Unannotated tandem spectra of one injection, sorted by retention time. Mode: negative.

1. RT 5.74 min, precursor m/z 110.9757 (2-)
peak_list <- data.frame(Mz = c(79.9570, 80.9649, 93.6968, 95.9522, 110.9758, 115.8730, 124.7815),
  I = c(86, 8, 5, 25, 999, 5, 5))

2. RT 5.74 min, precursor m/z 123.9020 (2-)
peak_list <- data.frame(Mz = c(79.9571, 95.9842, 105.5859, 123.9021, 138.1620),
  I = c(20, 6, 5, 999, 6))

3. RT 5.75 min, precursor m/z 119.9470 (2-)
peak_list <- data.frame(Mz = c(61.9878, 79.9571, 119.9470),
  I = c(999, 243, 54))

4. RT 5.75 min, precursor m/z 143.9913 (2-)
peak_list <- data.frame(Mz = c(57.0696, 61.9878, 65.4563, 68.7032, 72.7278, 79.9359, 83.9820, 84.1637, 91.2830, 91.6335, 112.7773, 118.9346, 131.0761, 133.2510),
  I = c(36, 999, 26, 29, 29, 31, 32, 32, 30, 49, 33, 37, 36, 36))

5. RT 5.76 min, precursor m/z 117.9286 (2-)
peak_list <- data.frame(Mz = c(51.7052, 52.2742, 53.2919, 74.8212, 86.1807, 93.2166, 97.0103, 100.9260, 117.9287, 122.6023, 123.2459, 133.4439, 135.5008),
  I = c(10, 9, 10, 12, 11, 13, 13, 88, 999, 12, 12, 11, 13))

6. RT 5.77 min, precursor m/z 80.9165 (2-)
peak_list <- data.frame(Mz = c(80.9166),
  I = c(999))

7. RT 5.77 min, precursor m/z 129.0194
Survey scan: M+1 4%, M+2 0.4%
peak_list <- data.frame(Mz = c(85.0293, 129.0195),
  I = c(999, 104))

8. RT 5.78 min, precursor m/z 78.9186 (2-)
peak_list <- data.frame(Mz = c(78.9186),
  I = c(999))

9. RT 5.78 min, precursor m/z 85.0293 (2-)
peak_list <- data.frame(Mz = c(50.2405, 50.5646, 57.0320, 57.6529, 67.0346, 70.1233, 75.8352, 81.9685, 85.0293, 91.0399, 91.6330, 100.1335),
  I = c(6, 6, 8, 7, 7, 7, 7, 8, 999, 9, 11, 8))

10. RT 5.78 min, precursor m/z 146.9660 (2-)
peak_list <- data.frame(Mz = c(61.9878, 146.9660),
  I = c(999, 23))

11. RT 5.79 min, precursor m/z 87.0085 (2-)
peak_list <- data.frame(Mz = c(50.5930, 51.6384, 51.7623, 61.3043, 65.0320, 65.1773, 67.2432, 67.2527, 87.0087, 91.6314, 91.6342, 95.9087, 98.6241, 99.5102),
  I = c(136, 126, 135, 151, 142, 151, 159, 145, 999, 177, 206, 166, 181, 194))

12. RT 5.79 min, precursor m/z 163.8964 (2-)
peak_list <- data.frame(Mz = c(61.9878, 78.9186, 163.8966),
  I = c(404, 999, 232))

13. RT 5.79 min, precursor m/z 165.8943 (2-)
peak_list <- data.frame(Mz = c(61.9878, 80.9166, 91.6324, 165.8946),
  I = c(364, 999, 26, 186))

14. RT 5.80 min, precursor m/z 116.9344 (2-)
peak_list <- data.frame(Mz = c(71.0499, 73.0291, 99.9258, 116.9345),
  I = c(93, 68, 611, 999))

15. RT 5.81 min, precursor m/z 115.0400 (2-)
peak_list <- data.frame(Mz = c(71.0135, 71.0499, 97.0295, 115.0401),
  I = c(40, 999, 124, 653))

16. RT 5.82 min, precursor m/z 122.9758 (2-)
peak_list <- data.frame(Mz = c(64.9698, 79.9571, 94.9808, 122.9759),
  I = c(24, 534, 481, 999))

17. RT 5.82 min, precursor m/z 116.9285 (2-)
peak_list <- data.frame(Mz = c(71.0498, 73.0291, 99.9258, 116.9286),
  I = c(11, 6, 105, 999))

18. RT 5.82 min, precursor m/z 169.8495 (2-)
peak_list <- data.frame(Mz = c(54.5403, 60.2745, 62.4469, 67.8283, 70.4624, 73.8777, 78.9186, 80.9166, 91.6337, 111.6570, 115.0001, 128.8211, 136.8360, 145.2785, 154.8175, 169.8497),
  I = c(8, 7, 8, 8, 8, 10, 57, 103, 12, 9, 10, 9, 9, 9, 9, 999))

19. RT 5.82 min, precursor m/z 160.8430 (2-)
peak_list <- data.frame(Mz = c(78.9186, 80.9166, 125.8993, 160.8431),
  I = c(999, 809, 57, 459))

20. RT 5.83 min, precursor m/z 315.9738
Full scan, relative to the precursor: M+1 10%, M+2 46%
peak_list <- data.frame(Mz = c(68.0964, 78.9185, 80.9166, 124.0122, 160.8431, 186.2036, 188.1118, 204.9857, 224.7465, 230.1709),
  I = c(86, 742, 999, 109, 753, 113, 117, 106, 97, 97))

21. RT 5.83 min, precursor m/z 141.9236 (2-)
peak_list <- data.frame(Mz = c(50.7885, 86.4704, 89.3558, 92.4423, 99.9258, 109.9340, 121.0130, 130.6931, 141.9238, 149.0741, 156.5378, 161.3954),
  I = c(22, 23, 24, 21, 999, 653, 21, 26, 332, 23, 24, 22))

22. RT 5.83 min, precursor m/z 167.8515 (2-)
peak_list <- data.frame(Mz = c(65.3107, 66.9372, 72.3069, 78.9186, 80.9166, 91.6327, 99.3776, 99.5437, 119.6608, 127.3440, 157.5957, 167.8517),
  I = c(12, 11, 12, 190, 14, 18, 13, 11, 13, 13, 13, 999))

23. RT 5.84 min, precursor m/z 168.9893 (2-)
peak_list <- data.frame(Mz = c(52.1822, 54.8200, 78.9186, 80.9166, 81.0622, 91.6331, 101.7288, 115.9152, 118.5448, 125.0967, 162.7925, 168.9894),
  I = c(38, 37, 64, 116, 46, 53, 43, 62, 51, 49, 55, 999))

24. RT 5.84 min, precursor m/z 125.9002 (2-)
peak_list <- data.frame(Mz = c(53.1648, 54.9536, 54.9888, 56.9798, 69.0997, 75.3626, 75.9157, 79.6791, 84.2310, 103.6112, 125.8999),
  I = c(13, 12, 17, 24, 13, 16, 15, 14, 15, 15, 999))

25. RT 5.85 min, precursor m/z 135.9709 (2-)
peak_list <- data.frame(Mz = c(80.9650, 105.9604, 109.9421, 135.9711),
  I = c(59, 17, 27, 999))

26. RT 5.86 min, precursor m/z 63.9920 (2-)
peak_list <- data.frame(Mz = c(63.9619, 63.9921),
  I = c(8, 999))

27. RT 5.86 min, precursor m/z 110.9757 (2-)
peak_list <- data.frame(Mz = c(79.9571, 80.9649, 95.9521, 108.1526, 110.9758, 112.7263),
  I = c(100, 11, 10, 5, 999, 5))

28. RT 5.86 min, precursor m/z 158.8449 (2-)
peak_list <- data.frame(Mz = c(78.9186, 115.0767, 116.9284, 123.9021, 158.8451),
  I = c(999, 22, 23, 55, 268))

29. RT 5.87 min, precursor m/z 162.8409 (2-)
peak_list <- data.frame(Mz = c(80.9166, 116.9210, 162.8412),
  I = c(999, 41, 271))

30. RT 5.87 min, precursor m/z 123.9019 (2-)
peak_list <- data.frame(Mz = c(52.4544, 60.7356, 66.3337, 79.9570, 98.4924, 103.5884, 123.9021, 137.6289),
  I = c(11, 8, 8, 25, 10, 10, 999, 10))

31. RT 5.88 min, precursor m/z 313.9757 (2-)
peak_list <- data.frame(Mz = c(53.8926, 58.4872, 60.2340, 60.5541, 66.0263, 69.8881, 70.7894, 72.8631, 73.1671, 78.3960, 78.9186, 80.4766, 91.6313, 91.6338, 104.6620, 136.0306, 147.0673, 158.8451, 168.8242, 202.8179, 206.0591, 222.7214, 248.0136, 268.9995),
  I = c(64, 67, 85, 76, 69, 75, 70, 78, 65, 65, 999, 69, 101, 257, 66, 74, 77, 418, 90, 86, 81, 90, 109, 89))

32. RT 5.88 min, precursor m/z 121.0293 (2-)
peak_list <- data.frame(Mz = c(50.9167, 58.9157, 59.4395, 62.2066, 62.8996, 83.3335, 84.1882, 89.4800, 93.2203, 98.7285, 114.2485, 121.0297),
  I = c(28, 28, 31, 30, 27, 34, 37, 34, 37, 37, 35, 999))

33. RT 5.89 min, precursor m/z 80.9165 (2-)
peak_list <- data.frame(Mz = c(80.9166),
  I = c(999))

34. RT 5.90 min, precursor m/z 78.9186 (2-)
peak_list <- data.frame(Mz = c(78.9186),
  I = c(999))

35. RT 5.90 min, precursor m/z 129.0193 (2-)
peak_list <- data.frame(Mz = c(85.0293, 129.0194),
  I = c(999, 121))

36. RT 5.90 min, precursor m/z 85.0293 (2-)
peak_list <- data.frame(Mz = c(51.3136, 52.2155, 54.2031, 58.3667, 63.0039, 63.2402, 70.3201, 73.5882, 82.6733, 85.0293, 91.6329, 97.2854, 103.7469),
  I = c(14, 16, 17, 17, 17, 19, 15, 14, 14, 999, 26, 15, 16))

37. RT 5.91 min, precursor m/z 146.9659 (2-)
peak_list <- data.frame(Mz = c(61.9878, 146.9659),
  I = c(999, 25))

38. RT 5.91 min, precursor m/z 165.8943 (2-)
peak_list <- data.frame(Mz = c(61.9878, 80.9166, 165.8946),
  I = c(428, 999, 228))

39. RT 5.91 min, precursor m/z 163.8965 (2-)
peak_list <- data.frame(Mz = c(61.9878, 78.9186, 163.8965),
  I = c(461, 999, 223))

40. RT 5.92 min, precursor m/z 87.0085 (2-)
peak_list <- data.frame(Mz = c(52.8294, 57.7348, 59.2850, 60.6244, 66.4776, 72.6784, 75.3970, 76.2274, 76.3430, 87.0085, 91.6339),
  I = c(777, 670, 796, 803, 719, 739, 678, 880, 675, 999, 857))

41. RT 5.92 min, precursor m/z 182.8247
peak_list <- data.frame(Mz = c(78.9186, 80.9165, 87.0161, 90.2275, 112.9856, 120.6007, 128.3919, 138.8074, 144.4524, 178.0474, 182.8250),
  I = c(120, 231, 22, 23, 28, 22, 21, 20, 23, 21, 999))

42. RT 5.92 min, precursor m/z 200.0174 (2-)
peak_list <- data.frame(Mz = c(53.3541, 59.4122, 60.2490, 61.9878, 62.2302, 68.6387, 73.0308, 76.7957, 79.2154, 84.1363, 87.4082, 87.7877, 88.3615, 95.9550, 96.7408, 96.8024, 110.4714, 146.1693, 146.2861, 156.5113, 174.0861, 179.8683),
  I = c(21, 21, 23, 999, 25, 24, 23, 25, 22, 28, 23, 29, 24, 25, 27, 29, 28, 32, 29, 33, 29, 30))

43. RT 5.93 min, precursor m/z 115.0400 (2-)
peak_list <- data.frame(Mz = c(71.0135, 71.0498, 97.0295, 115.0401),
  I = c(45, 999, 132, 644))

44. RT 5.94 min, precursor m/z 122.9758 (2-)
peak_list <- data.frame(Mz = c(64.9698, 79.9571, 94.9808, 122.9759),
  I = c(25, 507, 485, 999))

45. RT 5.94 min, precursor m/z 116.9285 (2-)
peak_list <- data.frame(Mz = c(73.0291, 99.9258, 116.9286),
  I = c(7, 100, 999))

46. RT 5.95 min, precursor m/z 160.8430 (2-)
peak_list <- data.frame(Mz = c(78.9186, 80.9166, 125.8995, 160.8432),
  I = c(999, 945, 20, 492))

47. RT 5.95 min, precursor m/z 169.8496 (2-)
peak_list <- data.frame(Mz = c(58.2089, 66.9983, 78.9185, 80.9166, 85.0627, 91.3068, 99.7346, 106.4043, 106.4588, 117.0593, 130.6386, 146.1479, 156.0139, 157.1835, 157.3817, 169.8497, 185.2160, 185.6588),
  I = c(6, 6, 69, 117, 6, 6, 7, 8, 7, 7, 7, 7, 7, 7, 7, 999, 7, 8))

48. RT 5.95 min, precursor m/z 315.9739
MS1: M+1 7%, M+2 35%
peak_list <- data.frame(Mz = c(77.8743, 78.9186, 80.9166, 105.1174, 160.8431, 162.1777, 210.0288, 225.1975),
  I = c(104, 745, 999, 111, 524, 125, 134, 118))

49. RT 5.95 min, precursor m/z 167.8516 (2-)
peak_list <- data.frame(Mz = c(50.5855, 56.6986, 57.2790, 62.7969, 62.8009, 75.8354, 76.8712, 78.9186, 79.2442, 85.9087, 86.0315, 91.6343, 98.3390, 162.0573, 167.8517),
  I = c(10, 8, 9, 9, 9, 10, 11, 206, 11, 10, 10, 10, 12, 13, 999))

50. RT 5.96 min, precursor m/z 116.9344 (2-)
peak_list <- data.frame(Mz = c(73.0292, 99.9259, 116.9345),
  I = c(20, 356, 999))

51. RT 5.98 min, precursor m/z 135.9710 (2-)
peak_list <- data.frame(Mz = c(80.9649, 105.9604, 109.9421, 135.9711),
  I = c(63, 27, 33, 999))

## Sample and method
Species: Mus musculus
Acquired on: Thermo Exactive Plus Orbitrap
Preparation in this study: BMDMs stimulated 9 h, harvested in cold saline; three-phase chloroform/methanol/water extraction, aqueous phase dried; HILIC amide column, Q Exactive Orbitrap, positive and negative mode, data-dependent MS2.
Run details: method: HILIC, negative mode; genotype: wild type; material: bone marrow-derived macrophages; time: 9 h; treatment: cystine starvation plus LPS
Study: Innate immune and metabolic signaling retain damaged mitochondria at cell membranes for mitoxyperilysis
